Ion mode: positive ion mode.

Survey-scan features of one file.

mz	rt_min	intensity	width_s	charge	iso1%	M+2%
1004.272	17.23	1.7e1	3	-	-	-
644.621	17.24	2.4e1	6	-	-	-
535.497	17.24	1.2e1	6	-	-	-
494.479	17.24	9.1e0	5	-	-	-
532.502	17.24	9.1e0	5	-	-	-
136.033	17.24	7.1e0	5	-	-	-
689.165	17.25	3.5e1	7	-	-	-
1005.244	17.25	1.8e1	4	-	-	-
662.660	17.26	2.2e1	3	-	-	-
522.504	17.26	1.9e1	6	-	-	-
607.593	17.26	1.9e1	10	-	-	-
506.464	17.26	1.1e1	3	-	-	-
423.338	17.26	4.8e0	4	-	-	-
355.286	17.27	3.8e1	2	-	-	-
622.629	17.27	3.6e1	11	-	-	-
510.498	17.27	2.2e1	11	-	-	-
591.586	17.27	1.3e1	4	-	-	-
619.445	17.28	2.2e1	7	-	-	-
512.517	17.28	1.9e1	11	-	-	-
111.022	17.28	1.5e1	3	-	-	-
149.929	17.28	1.3e1	6	-	-	-
698.644	17.28	1.2e1	4	-	-	-
223.991	17.28	1.0e1	5	-	-	-
610.182	17.28	9.1e0	4	-	-	-
587.544	17.28	9.1e0	5	-	-	-
531.392	17.28	3.3e1	11	-	-	-
105.957	17.28	1.4e1	7	-	-	-
628.588	17.28	1.3e1	3	-	-	-
616.565	17.29	2.6e1	6	-	-	-
419.322	17.29	1.9e1	4	-	-	-
540.442	17.29	1.5e1	5	-	-	-
124.081	17.29	1.3e1	4	-	-	-
479.427	17.29	8.1e0	4	-	-	-
636.638	17.30	2.6e1	5	-	-	-
259.154	17.30	1.7e1	7	-	-	-
555.567	17.30	1.3e1	7	-	-	-
170.089	17.30	1.1e1	6	-	-	-
494.832	17.30	9.1e0	4	-	-	-
609.618	17.31	1.8e1	4	-	-	-
553.541	17.31	1.8e1	5	-	-	-
621.449	17.31	1.7e1	3	-	-	-
646.623	17.32	2.9e1	8	-	-	-
582.600	17.33	2.9e1	10	-	-	-
623.640	17.33	1.8e1	7	-	-	-
406.327	17.33	1.6e1	5	-	-	-
356.285	17.33	1.1e1	5	-	-	-
626.553	17.33	9.1e0	4	-	-	-
226.952	17.34	3.5e1	7	-	-	-
552.556	17.34	3.2e1	3	-	-	-
648.650	17.34	2.5e1	4	-	-	-
215.126	17.34	2.1e1	6	-	-	-
173.077	17.34	1.1e1	5	-	-	-
678.697	17.34	1.9e1	3	-	-	-
526.450	17.34	1.6e1	3	-	-	-
597.615	17.34	1.3e1	6	-	-	-
491.447	17.34	8.9e0	5	-	-	-
492.464	17.35	1.3e1	4	-	-	-
548.521	17.36	2.6e1	5	-	-	-
624.666	17.36	2.1e1	5	-	-	-
527.423	17.36	1.0e1	4	-	-	-
234.947	17.36	5.1e0	4	-	-	-
576.544	17.37	2.9e1	5	-	-	-
650.652	17.37	2.1e1	7	-	-	-
112.088	17.37	1.6e1	8	-	-	-
111.020	17.37	1.3e1	5	-	-	-
129.990	17.38	2.4e1	8	-	-	-
619.604	17.38	1.6e1	8	-	-	-
586.516	17.38	1.2e1	3	-	-	-
927.289	17.38	8.1e0	6	-	-	-
226.956	17.39	3.1e1	3	-	-	-
607.593	17.39	2.5e1	5	-	-	-
554.559	17.39	2.4e1	8	-	-	-
141.963	17.39	2.3e1	3	-	-	-
531.403	17.39	2.2e1	7	-	-	-
539.550	17.39	1.3e1	3	-	-	-
527.528	17.39	1.0e1	7	-	-	-
578.563	17.39	3.4e1	4	-	-	-
618.593	17.39	3.0e1	7	-	-	-
265.963	17.39	2.7e1	5	-	-	-
602.563	17.39	2.3e1	8	-	-	-
633.611	17.39	1.7e1	4	-	-	-
250.176	17.39	1.3e1	3	-	-	-
679.694	17.39	1.1e1	3	-	-	-
506.469	17.40	1.2e1	6	-	-	-
590.561	17.41	3.2e1	11	-	-	-
622.618	17.41	2.9e1	4	-	-	-
510.479	17.42	2.4e1	4	-	-	-
149.931	17.42	8.8e0	4	-	-	-
504.442	17.42	8.1e0	5	-	-	-
492.457	17.42	8.1e0	4	-	-	-
157.087	17.42	8.1e0	12	-	-	-
215.133	17.43	2.0e1	3	-	-	-
595.608	17.43	1.5e1	5	-	-	-
538.535	17.44	2.8e1	5	-	-	-
315.182	17.45	1.0e1	10	-	-	-
466.429	17.45	6.1e0	4	-	-	-
632.609	17.45	3.3e1	6	-	-	-
636.636	17.45	3.1e1	11	-	-	-
581.583	17.45	2.0e1	5	-	-	-
129.985	17.45	2.0e1	3	-	-	-
